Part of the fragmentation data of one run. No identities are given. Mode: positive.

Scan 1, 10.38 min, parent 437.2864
m_z: [149.021, 184.887, 237.146, 252.885, 266.984, 320.864, 321.856, 369.322, 374.276, 388.849, 423.321, 430.678, 434.293, 435.173, 435.216, 435.290]
height: [45, 100, 49, 45, 55, 55, 30, 43, 43, 39, 58, 48, 44, 59, 76, 44]

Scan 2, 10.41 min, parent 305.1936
m_z: [206.969, 219.991, 229.924, 238.909, 270.885, 302.132, 303.104, 303.144]
height: [34, 46, 40, 39, 30, 35, 77, 100]

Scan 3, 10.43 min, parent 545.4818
m_z: [112.047, 171.062, 172.065, 226.874, 276.987, 293.132, 333.172, 336.840, 345.906, 347.181, 381.223, 412.864, 419.268, 420.275, 510.340, 511.338, 512.320, 527.379]
height: [64, 55, 61, 66, 54, 60, 100, 71, 55, 67, 60, 60, 88, 62, 62, 59, 58, 56]

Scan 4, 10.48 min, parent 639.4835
m_z: [130.154, 158.957, 213.156, 226.948, 255.254, 281.931, 283.259, 300.960, 312.303, 331.173, 349.197, 363.934, 368.955, 430.907, 471.281, 569.312, 573.381, 636.889]
height: [32, 34, 40, 56, 38, 36, 100, 36, 38, 34, 36, 32, 34, 33, 39, 47, 33, 46]

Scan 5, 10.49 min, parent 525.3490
m_z: [93.070, 108.082, 144.080, 199.134, 202.898, 282.317, 287.137, 298.164, 307.235, 320.868, 320.893, 388.852, 429.869, 488.333, 522.608, 523.202, 523.352, 523.610]
height: [36, 50, 51, 46, 39, 44, 39, 40, 36, 66, 40, 42, 41, 42, 100, 40, 47, 49]

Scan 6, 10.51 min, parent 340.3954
m_z: [132.984, 289.246, 294.273, 302.239, 321.310, 326.180, 327.194, 338.130, 338.202, 338.236, 338.273]
height: [48, 46, 49, 59, 52, 52, 46, 48, 100, 51, 51]

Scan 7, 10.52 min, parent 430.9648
m_z: [129.984, 158.963, 214.116, 226.952, 229.966, 235.168, 244.014, 245.116, 294.937, 311.286, 327.216, 365.106, 387.183, 397.239, 415.255, 428.377, 429.281, 429.322]
height: [6, 11, 6, 100, 6, 5, 8, 6, 7, 9, 6, 12, 6, 9, 12, 6, 10, 14]

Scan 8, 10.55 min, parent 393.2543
m_z: [126.968, 140.996, 149.019, 166.086, 180.138, 299.206, 328.921, 348.982, 353.285, 373.199, 391.117, 391.195, 391.278]
height: [37, 53, 54, 42, 42, 47, 53, 58, 46, 43, 57, 100, 43]

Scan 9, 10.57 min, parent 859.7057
m_z: [158.964, 226.951, 441.297, 442.299, 443.310]
height: [9, 10, 100, 31, 8]

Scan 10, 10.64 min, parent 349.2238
m_z: [101.062, 158.965, 222.000, 236.892, 250.791, 259.174, 305.163, 347.132, 347.185, 347.326]
height: [100, 54, 58, 62, 60, 62, 80, 60, 100, 71]

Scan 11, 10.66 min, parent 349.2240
m_z: [158.965, 218.171, 265.958, 275.116, 312.785, 339.812, 347.172, 347.199, 347.278, 347.311]
height: [67, 85, 82, 76, 89, 75, 100, 84, 95, 64]

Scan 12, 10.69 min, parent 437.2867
m_z: [111.109, 172.120, 184.883, 233.216, 244.939, 252.871, 273.054, 301.970, 315.151, 324.845, 371.161, 372.166, 377.673, 403.005, 431.791, 434.285, 435.221, 435.358]
height: [52, 55, 78, 81, 51, 57, 48, 49, 95, 49, 99, 55, 57, 60, 51, 100, 49, 48]

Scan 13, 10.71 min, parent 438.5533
m_z: [92.029, 151.154, 172.115, 181.139, 199.104, 214.252, 239.075, 254.140, 332.174, 358.157, 365.988, 371.171, 372.178, 400.023, 419.233, 431.162, 436.231]
height: [52, 71, 64, 74, 74, 100, 70, 84, 58, 52, 57, 54, 78, 81, 58, 51, 94]

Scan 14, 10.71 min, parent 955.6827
m_z: [216.922, 226.951, 228.954, 243.931, 253.065, 325.060, 329.243, 344.956, 363.909, 438.493, 536.370, 560.218, 605.917, 682.877, 693.459, 894.342, 953.613, 953.792]
height: [18, 100, 17, 19, 23, 20, 17, 17, 21, 24, 21, 19, 18, 20, 20, 20, 24, 26]

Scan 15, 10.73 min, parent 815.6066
m_z: [158.963, 200.948, 226.954, 232.918, 242.928, 325.071, 371.157, 388.289, 399.206, 418.293, 424.268, 447.908, 461.030, 472.129, 486.840, 492.967, 747.773, 813.471]
height: [33, 65, 100, 33, 32, 33, 35, 42, 41, 35, 37, 47, 33, 35, 38, 32, 38, 40]

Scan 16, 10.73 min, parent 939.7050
m_z: [226.953, 265.958, 293.247, 294.934, 299.024, 299.089, 362.925, 430.905, 431.357, 469.202, 494.559, 513.862, 515.348, 559.223, 636.012, 668.877, 741.865, 937.582]
height: [100, 18, 14, 17, 20, 14, 24, 18, 14, 16, 14, 16, 20, 15, 14, 14, 14, 14]

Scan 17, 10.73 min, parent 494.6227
m_z: [151.032, 158.962, 167.080, 184.986, 226.950, 229.002, 270.312, 294.933, 302.268, 362.925, 424.109, 437.233, 455.123, 459.271, 491.294, 492.293, 492.552, 492.794]
height: [18, 33, 14, 13, 100, 16, 16, 14, 15, 19, 14, 14, 19, 15, 14, 18, 16, 17]

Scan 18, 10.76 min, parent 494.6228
m_z: [158.966, 188.098, 226.950, 270.319, 294.939, 301.096, 362.925, 376.679, 430.908, 455.314, 456.325, 463.292, 463.756, 463.786, 474.658, 491.249, 492.353, 492.764]
height: [25, 16, 100, 17, 14, 20, 26, 20, 23, 21, 18, 17, 15, 15, 17, 15, 16, 16]

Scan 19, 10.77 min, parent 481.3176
m_z: [129.985, 199.143, 208.030, 218.095, 236.140, 257.303, 270.145, 270.286, 315.063, 315.141, 343.133, 393.159, 441.298, 442.303, 443.308, 450.241, 478.276, 479.388]
height: [6, 9, 6, 7, 6, 8, 7, 6, 6, 6, 6, 7, 100, 39, 10, 6, 6, 13]

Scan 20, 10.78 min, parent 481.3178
m_z: [155.072, 189.016, 198.997, 242.286, 277.913, 287.141, 333.208, 345.230, 413.256, 437.370, 440.276, 441.296, 442.304, 443.300, 448.308, 461.286, 478.289, 479.251]
height: [8, 6, 6, 6, 7, 6, 6, 6, 6, 7, 7, 100, 25, 14, 8, 6, 8, 14]

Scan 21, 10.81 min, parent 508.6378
m_z: [110.143, 129.984, 230.114, 239.146, 256.260, 270.322, 271.153, 282.918, 285.298, 304.983, 306.885, 327.206, 341.712, 355.215, 374.708, 421.151, 441.297, 442.296]
height: [18, 19, 19, 18, 21, 41, 27, 20, 21, 21, 22, 18, 24, 18, 18, 18, 100, 68]

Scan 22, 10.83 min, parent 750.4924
m_z: [226.946, 653.273, 693.352, 709.381, 710.383, 711.381, 712.382, 713.381, 747.838]
height: [5, 4, 7, 100, 41, 53, 15, 4, 4]

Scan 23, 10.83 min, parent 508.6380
m_z: [139.080, 155.065, 174.108, 199.087, 233.083, 256.261, 257.284, 285.290, 306.894, 318.784, 363.792, 371.163, 418.994, 441.298, 442.298, 443.307, 453.804, 460.232]
height: [16, 14, 15, 15, 14, 31, 17, 20, 15, 14, 14, 31, 14, 100, 17, 19, 14, 15]

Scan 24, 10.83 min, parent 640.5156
m_z: [168.010, 173.167, 243.947, 283.262, 284.268, 311.289, 401.940, 432.911, 472.112, 569.312, 570.306, 609.151, 614.694, 637.198, 638.153, 638.356, 638.386, 638.596]
height: [42, 63, 59, 100, 49, 84, 47, 42, 48, 45, 59, 45, 57, 44, 52, 44, 57, 62]

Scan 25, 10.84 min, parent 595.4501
m_z: [82.111, 221.983, 226.951, 243.953, 252.879, 340.217, 362.927, 455.293, 459.008, 511.205, 525.292, 526.288, 526.341, 538.586, 539.612, 592.440, 593.367, 593.404]
height: [41, 41, 56, 40, 46, 39, 100, 40, 47, 46, 50, 38, 50, 50, 41, 47, 46, 45]

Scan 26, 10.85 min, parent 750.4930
m_z: [693.345, 709.380, 710.383, 711.382, 712.379, 713.388]
height: [8, 100, 38, 54, 22, 4]

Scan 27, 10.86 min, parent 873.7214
m_z: [226.952, 294.939, 430.915, 438.501, 439.512, 441.294, 442.297, 443.305, 455.312, 456.315, 458.330, 472.909, 498.896, 566.889, 634.864, 702.866, 870.599, 871.516]
height: [26, 10, 18, 22, 8, 71, 18, 9, 100, 28, 6, 8, 7, 12, 6, 8, 7, 7]

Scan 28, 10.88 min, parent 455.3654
m_z: [202.905, 226.261, 226.951, 230.242, 254.070, 345.190, 354.121, 360.742, 362.877, 384.315, 389.192, 411.298, 413.267, 415.210, 419.242, 452.512, 453.237, 453.288]
height: [65, 60, 59, 57, 53, 58, 72, 53, 54, 64, 68, 53, 100, 70, 63, 49, 56, 72]

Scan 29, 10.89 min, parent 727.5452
m_z: [108.081, 184.896, 226.949, 252.878, 312.927, 315.233, 362.920, 426.120, 441.296, 442.828, 454.839, 485.893, 524.847, 545.457, 630.724, 685.430, 686.426, 725.446]
height: [48, 48, 100, 79, 49, 59, 85, 54, 51, 60, 50, 50, 51, 51, 47, 71, 66, 64]

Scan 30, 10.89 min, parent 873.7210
m_z: [226.951, 265.961, 270.977, 306.901, 430.912, 438.504, 439.511, 441.296, 442.305, 443.313, 444.324, 455.313, 456.313, 457.273, 457.320, 529.004, 634.872, 741.874]
height: [63, 11, 11, 13, 11, 16, 14, 84, 39, 11, 9, 100, 39, 12, 11, 13, 10, 10]

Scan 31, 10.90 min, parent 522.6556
m_z: [184.888, 185.133, 216.924, 265.952, 268.304, 298.907, 318.869, 320.872, 384.011, 417.248, 442.299, 455.314, 456.316, 486.279, 488.357, 519.317, 520.577, 522.660]
height: [59, 45, 39, 42, 59, 39, 44, 100, 57, 47, 76, 88, 90, 43, 67, 41, 72, 43]

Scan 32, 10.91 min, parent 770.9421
m_z: [158.960, 226.951, 227.954, 243.943, 294.938, 349.194, 352.889, 362.925, 430.912, 498.898, 525.846, 566.891, 574.400, 634.877, 702.872, 726.685, 767.520, 768.536]
height: [13, 100, 10, 16, 13, 11, 9, 19, 36, 33, 11, 38, 10, 23, 32, 9, 14, 9]

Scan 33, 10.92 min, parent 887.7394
m_z: [158.962, 175.956, 226.953, 315.109, 362.922, 430.913, 441.292, 455.311, 456.322, 457.319, 469.327, 470.319, 494.572, 531.244, 718.847, 738.395, 821.638, 858.699]
height: [24, 9, 26, 10, 15, 17, 11, 100, 23, 29, 16, 11, 11, 10, 10, 10, 10, 9]

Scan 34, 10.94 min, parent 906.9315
m_z: [154.016, 158.966, 200.953, 226.951, 227.957, 294.937, 362.919, 364.930, 430.913, 494.567, 498.896, 537.920, 634.287, 634.868, 702.862, 770.856, 838.847, 904.571]
height: [10, 16, 11, 100, 11, 16, 19, 11, 26, 34, 17, 11, 11, 25, 12, 20, 13, 22]

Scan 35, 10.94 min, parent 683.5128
m_z: [169.041, 184.110, 226.954, 243.937, 248.135, 325.064, 331.166, 346.785, 352.905, 384.869, 393.222, 398.242, 412.938, 441.304, 507.158, 613.329, 626.450, 681.426]
height: [32, 33, 100, 40, 33, 40, 38, 34, 32, 32, 40, 34, 31, 32, 32, 36, 36, 43]

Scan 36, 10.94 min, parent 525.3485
m_z: [184.889, 252.872, 298.164, 302.119, 320.022, 320.858, 388.842, 389.030, 404.045, 438.228, 455.310, 456.316, 457.822, 522.594, 523.286, 523.374, 523.438, 523.600]
height: [22, 14, 14, 19, 18, 14, 14, 14, 21, 13, 46, 19, 16, 100, 13, 17, 16, 57]

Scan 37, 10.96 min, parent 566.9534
m_z: [90.976, 129.986, 135.081, 158.963, 226.951, 244.942, 262.913, 283.317, 292.175, 294.937, 362.925, 365.250, 430.913, 432.912, 478.233, 498.924, 563.370, 564.353]
height: [19, 20, 17, 76, 100, 18, 17, 34, 24, 37, 73, 16, 16, 18, 20, 19, 16, 16]

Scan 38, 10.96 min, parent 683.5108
m_z: [158.963, 175.099, 226.952, 243.950, 270.028, 320.865, 379.873, 482.894, 483.229, 514.296, 555.697, 567.368, 601.269, 613.042, 613.345, 679.486, 681.388, 681.651]
height: [69, 71, 97, 64, 84, 59, 59, 57, 64, 59, 61, 63, 61, 73, 100, 59, 87, 69]

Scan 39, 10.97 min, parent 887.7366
m_z: [219.057, 226.955, 228.987, 294.943, 362.924, 430.912, 447.349, 447.909, 454.510, 455.310, 456.314, 466.538, 469.336, 470.941, 494.554, 651.910, 702.869, 852.477]
height: [11, 16, 9, 9, 18, 10, 11, 8, 9, 100, 40, 13, 10, 9, 13, 9, 10, 10]

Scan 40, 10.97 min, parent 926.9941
m_z: [226.952, 242.925, 243.939, 324.910, 368.888, 448.916, 494.563, 495.570, 498.903, 499.911, 508.585, 548.985, 654.916, 709.832, 796.744, 826.817, 860.545, 923.004]
height: [25, 8, 8, 7, 7, 7, 100, 53, 11, 7, 8, 7, 8, 7, 7, 8, 9, 10]

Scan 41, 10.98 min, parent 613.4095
m_z: [158.963, 184.884, 192.132, 243.945, 265.965, 269.956, 270.974, 271.980, 333.943, 362.926, 415.255, 485.393, 558.492, 567.472, 576.367, 577.395, 609.858, 610.384]
height: [80, 73, 81, 68, 71, 68, 71, 66, 100, 68, 68, 68, 75, 85, 70, 86, 86, 98]

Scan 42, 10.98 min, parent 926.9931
m_z: [226.950, 265.959, 319.239, 362.923, 378.916, 379.931, 430.914, 447.897, 473.831, 494.566, 495.569, 496.571, 508.586, 509.587, 566.984, 787.835, 923.011, 924.019]
height: [21, 11, 6, 10, 7, 6, 11, 9, 5, 100, 35, 9, 7, 16, 6, 7, 8, 6]

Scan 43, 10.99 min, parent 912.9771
m_z: [150.128, 226.950, 265.956, 294.948, 337.155, 418.998, 480.521, 494.564, 495.566, 508.957, 515.899, 526.462, 554.993, 566.909, 642.428, 776.789, 909.651, 910.851]
height: [8, 31, 11, 13, 10, 10, 9, 100, 39, 8, 9, 8, 9, 8, 8, 11, 14, 13]

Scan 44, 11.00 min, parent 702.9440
m_z: [158.963, 180.959, 226.950, 249.127, 268.196, 271.082, 294.938, 345.159, 348.083, 362.927, 430.915, 498.902, 536.836, 566.885, 700.472, 700.530, 701.126, 701.399]
height: [40, 9, 62, 9, 10, 11, 11, 10, 9, 33, 100, 12, 10, 19, 10, 12, 12, 12]

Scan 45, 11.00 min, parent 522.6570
m_z: [133.090, 166.086, 184.889, 227.199, 252.873, 280.264, 295.114, 303.137, 320.870, 455.314, 456.301, 466.929, 472.895, 519.305, 519.359, 519.426, 520.372, 520.576]
height: [23, 22, 53, 18, 29, 16, 22, 19, 23, 100, 19, 17, 15, 17, 84, 33, 30, 21]

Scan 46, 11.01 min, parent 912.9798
m_z: [158.962, 226.954, 267.161, 298.883, 353.110, 356.063, 465.107, 494.564, 495.570, 496.573, 556.861, 566.908, 575.851, 577.729, 628.267, 634.879, 776.329, 857.615]
height: [9, 11, 9, 9, 9, 9, 10, 100, 52, 10, 9, 13, 9, 11, 9, 9, 9, 26]

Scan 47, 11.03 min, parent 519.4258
m_z: [216.918, 226.952, 291.899, 310.980, 349.194, 352.897, 381.298, 387.991, 405.827, 451.204, 452.956, 455.315, 474.818, 485.796, 517.329, 517.369, 517.437, 517.510]
height: [22, 28, 24, 24, 19, 26, 19, 20, 22, 21, 20, 100, 24, 22, 23, 67, 20, 19]

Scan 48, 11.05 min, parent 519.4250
m_z: [205.105, 244.923, 267.271, 328.694, 342.798, 385.889, 407.233, 408.252, 434.226, 437.246, 441.290, 451.217, 455.310, 456.313, 477.224, 485.287, 487.772, 517.374]
height: [42, 35, 40, 41, 40, 63, 37, 36, 43, 36, 57, 39, 100, 46, 47, 41, 50, 81]

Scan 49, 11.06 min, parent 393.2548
m_z: [85.999, 120.984, 158.963, 226.951, 250.114, 275.143, 349.191, 362.339, 390.288, 390.319, 390.351, 391.188, 391.264, 391.378]
height: [34, 34, 47, 100, 33, 38, 30, 30, 33, 33, 45, 75, 34, 35]

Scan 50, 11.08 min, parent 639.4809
m_z: [118.099, 227.955, 228.954, 259.112, 261.133, 268.966, 311.285, 312.304, 315.173, 362.949, 406.938, 430.919, 473.111, 502.896, 559.423, 569.314, 621.670, 637.720]
height: [60, 51, 63, 45, 47, 42, 60, 46, 38, 42, 40, 54, 40, 42, 39, 100, 45, 50]

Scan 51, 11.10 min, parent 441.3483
m_z: [125.885, 158.971, 242.286, 275.108, 285.212, 298.206, 306.096, 306.897, 371.157, 375.159, 438.239, 438.503, 439.242, 439.297, 439.506]
height: [5, 4, 4, 8, 4, 4, 6, 8, 10, 5, 7, 100, 10, 7, 81]

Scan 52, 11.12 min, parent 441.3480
m_z: [121.067, 129.986, 173.077, 214.256, 271.317, 275.110, 318.254, 371.166, 377.097, 405.863, 437.017, 437.878, 438.242, 438.503, 439.149, 439.320, 439.504]
height: [4, 4, 5, 8, 4, 5, 4, 7, 4, 5, 4, 5, 9, 100, 5, 5, 62]

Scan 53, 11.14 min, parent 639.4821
m_z: [158.973, 200.116, 226.952, 263.136, 283.258, 284.269, 295.952, 297.275, 363.942, 371.165, 417.996, 472.917, 536.620, 569.310, 571.314, 637.378, 637.438, 637.573]
height: [56, 40, 40, 40, 100, 40, 38, 45, 65, 59, 44, 45, 40, 69, 46, 61, 56, 45]

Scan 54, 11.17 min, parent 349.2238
m_z: [228.196, 346.329, 347.130, 347.172, 347.249, 347.297]
height: [30, 32, 24, 100, 37, 16]

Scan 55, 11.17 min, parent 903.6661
m_z: [158.965, 226.952, 262.875, 283.270, 294.943, 358.862, 362.927, 407.095, 469.325, 494.578, 567.223, 580.843, 627.140, 627.233, 634.877, 702.863, 704.867, 770.861]
height: [16, 100, 13, 10, 17, 10, 16, 10, 10, 12, 18, 10, 10, 17, 28, 21, 13, 27]

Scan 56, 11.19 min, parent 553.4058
m_z: [158.018, 226.965, 441.214, 442.216, 467.209, 471.231, 480.290, 497.278, 498.284, 499.274, 508.548, 550.399, 550.589, 550.627, 550.675, 551.226, 551.356, 551.635]
height: [6, 9, 20, 7, 5, 6, 7, 100, 45, 6, 5, 6, 10, 17, 6, 6, 37, 6]

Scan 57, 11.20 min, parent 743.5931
m_z: [122.096, 158.965, 195.112, 200.949, 217.107, 226.948, 270.972, 283.032, 309.280, 319.911, 336.163, 465.932, 469.921, 472.897, 474.932, 537.923, 639.577, 741.489]
height: [62, 82, 57, 51, 99, 80, 58, 57, 56, 50, 55, 52, 60, 76, 64, 70, 51, 100]

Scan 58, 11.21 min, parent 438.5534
m_z: [122.099, 137.139, 154.088, 174.939, 184.887, 185.886, 185.905, 210.224, 230.118, 236.988, 257.090, 305.008, 315.145, 342.950, 353.346, 371.175, 373.179, 435.318]
height: [74, 90, 61, 59, 65, 59, 62, 72, 61, 65, 80, 100, 71, 65, 62, 87, 64, 83]

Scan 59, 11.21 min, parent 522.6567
m_z: [133.084, 173.075, 184.892, 185.884, 218.922, 226.965, 249.137, 254.290, 293.234, 298.340, 321.861, 441.301, 505.328, 519.259, 519.491, 519.840, 520.335, 520.577]
height: [71, 54, 56, 81, 71, 58, 62, 58, 54, 57, 60, 73, 56, 54, 61, 96, 68, 100]

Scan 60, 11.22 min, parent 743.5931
m_z: [158.962, 226.952, 265.963, 336.926, 362.924, 401.939, 430.916, 469.921, 537.915, 540.889, 566.891, 605.903, 608.882, 709.380, 719.867, 739.624, 741.475, 741.588]
height: [37, 100, 29, 17, 32, 51, 46, 92, 24, 19, 16, 20, 28, 50, 16, 15, 36, 23]

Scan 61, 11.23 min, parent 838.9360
m_z: [158.965, 182.158, 226.952, 227.950, 231.109, 306.888, 362.932, 430.912, 498.902, 540.940, 566.890, 630.330, 634.872, 702.854, 702.921, 770.850, 773.507, 777.506]
height: [42, 12, 100, 16, 12, 12, 18, 39, 27, 12, 32, 14, 16, 47, 13, 17, 14, 15]

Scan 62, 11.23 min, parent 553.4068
m_z: [135.005, 232.088, 254.276, 282.315, 282.892, 298.347, 315.138, 319.136, 420.879, 469.195, 470.230, 497.284, 497.333, 518.339, 550.321, 550.630, 551.353, 551.636]
height: [10, 8, 9, 12, 9, 9, 10, 9, 10, 12, 10, 28, 8, 10, 9, 19, 100, 17]

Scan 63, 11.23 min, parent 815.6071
m_z: [135.003, 175.954, 218.922, 226.953, 252.876, 391.938, 430.908, 437.193, 441.297, 469.318, 471.912, 472.918, 495.565, 498.887, 546.783, 596.400, 735.155, 740.020]
height: [57, 48, 57, 100, 56, 59, 61, 54, 50, 47, 50, 48, 47, 47, 48, 56, 48, 47]

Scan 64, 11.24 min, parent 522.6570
m_z: [123.011, 130.168, 184.884, 253.883, 270.324, 272.325, 286.997, 320.861, 355.163, 401.940, 443.297, 455.322, 485.783, 519.394, 519.849, 520.326, 520.582, 520.764]
height: [43, 38, 38, 41, 49, 40, 48, 47, 39, 44, 40, 97, 43, 57, 42, 70, 100, 39]

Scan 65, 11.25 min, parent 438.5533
m_z: [149.019, 165.016, 198.190, 214.250, 236.997, 281.104, 302.178, 304.973, 316.100, 368.957, 371.162, 373.208, 382.080, 406.221, 419.357, 436.154, 436.294, 436.498]
height: [59, 66, 53, 73, 59, 53, 51, 54, 67, 50, 79, 63, 56, 77, 67, 60, 100, 69]

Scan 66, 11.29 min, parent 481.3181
m_z: [150.026, 175.954, 232.130, 270.309, 281.939, 283.273, 327.221, 341.164, 410.189, 413.270, 419.259, 420.221, 420.323, 430.911, 441.296, 442.305, 446.272, 478.368]
height: [26, 29, 27, 21, 24, 21, 25, 31, 23, 28, 24, 20, 20, 27, 100, 60, 21, 27]

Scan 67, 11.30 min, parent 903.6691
m_z: [158.967, 226.951, 227.954, 259.921, 294.937, 311.290, 362.926, 426.925, 430.909, 469.335, 497.569, 498.901, 500.966, 566.880, 575.268, 626.224, 627.250, 770.851]
height: [14, 100, 9, 9, 12, 12, 16, 8, 15, 19, 9, 10, 9, 12, 8, 11, 10, 10]

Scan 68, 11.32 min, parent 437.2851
m_z: [120.162, 165.020, 186.894, 218.089, 242.282, 252.876, 320.864, 329.850, 349.195, 368.995, 371.161, 371.195, 402.260, 434.210, 434.965, 435.215, 435.280, 435.390]
height: [40, 43, 34, 37, 57, 46, 57, 39, 44, 42, 100, 41, 35, 38, 36, 39, 37, 37]

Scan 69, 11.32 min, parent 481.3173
m_z: [123.044, 155.043, 158.963, 175.018, 209.036, 226.956, 243.940, 309.105, 315.078, 315.180, 327.228, 390.339, 419.304, 441.294, 442.310, 463.191, 478.438, 479.771]
height: [19, 14, 15, 14, 14, 18, 15, 15, 16, 17, 15, 17, 15, 100, 46, 16, 14, 15]

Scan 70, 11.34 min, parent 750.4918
m_z: [158.960, 214.116, 224.868, 226.255, 226.950, 259.944, 408.309, 441.300, 535.841, 683.433, 709.379, 710.383, 711.380, 712.386, 713.379, 713.517, 746.833, 747.844]
height: [9, 7, 6, 6, 10, 7, 6, 9, 6, 8, 100, 29, 42, 28, 7, 8, 9, 12]

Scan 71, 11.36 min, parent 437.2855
m_z: [105.030, 135.079, 150.022, 184.901, 215.084, 215.256, 216.921, 242.285, 252.874, 270.315, 293.840, 320.878, 330.982, 371.197, 372.159, 388.835, 397.032, 435.235]
height: [61, 52, 49, 72, 50, 74, 51, 56, 94, 59, 57, 63, 52, 65, 52, 51, 59, 100]

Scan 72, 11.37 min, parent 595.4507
m_z: [158.963, 184.893, 185.049, 226.950, 254.281, 320.880, 341.249, 352.905, 362.928, 388.860, 456.833, 468.483, 492.564, 525.285, 526.289, 562.378, 563.355, 593.357]
height: [69, 45, 40, 85, 54, 37, 43, 39, 56, 36, 43, 39, 37, 100, 72, 37, 37, 67]

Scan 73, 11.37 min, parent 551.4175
m_z: [127.033, 141.167, 184.894, 243.937, 252.879, 254.287, 282.314, 298.361, 371.119, 448.280, 465.258, 481.269, 482.341, 518.324, 548.583, 548.627, 548.859, 549.337]
height: [59, 63, 79, 92, 78, 70, 59, 67, 60, 82, 60, 100, 66, 71, 90, 62, 82, 60]

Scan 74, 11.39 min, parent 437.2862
m_z: [150.024, 184.886, 215.058, 215.119, 224.141, 233.980, 252.866, 300.975, 313.117, 321.868, 353.271, 371.161, 371.235, 377.194, 397.190, 399.176, 435.205, 435.295]
height: [40, 82, 47, 40, 46, 62, 40, 62, 53, 44, 40, 76, 57, 49, 54, 43, 100, 73]

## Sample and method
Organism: Cyanobacteria
Instrument: maXis
Preparation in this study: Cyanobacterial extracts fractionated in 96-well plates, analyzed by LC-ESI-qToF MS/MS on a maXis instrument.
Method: LC-ESI-qToF MS/MS, maXis
Dataset: Cyanobacteria
Repository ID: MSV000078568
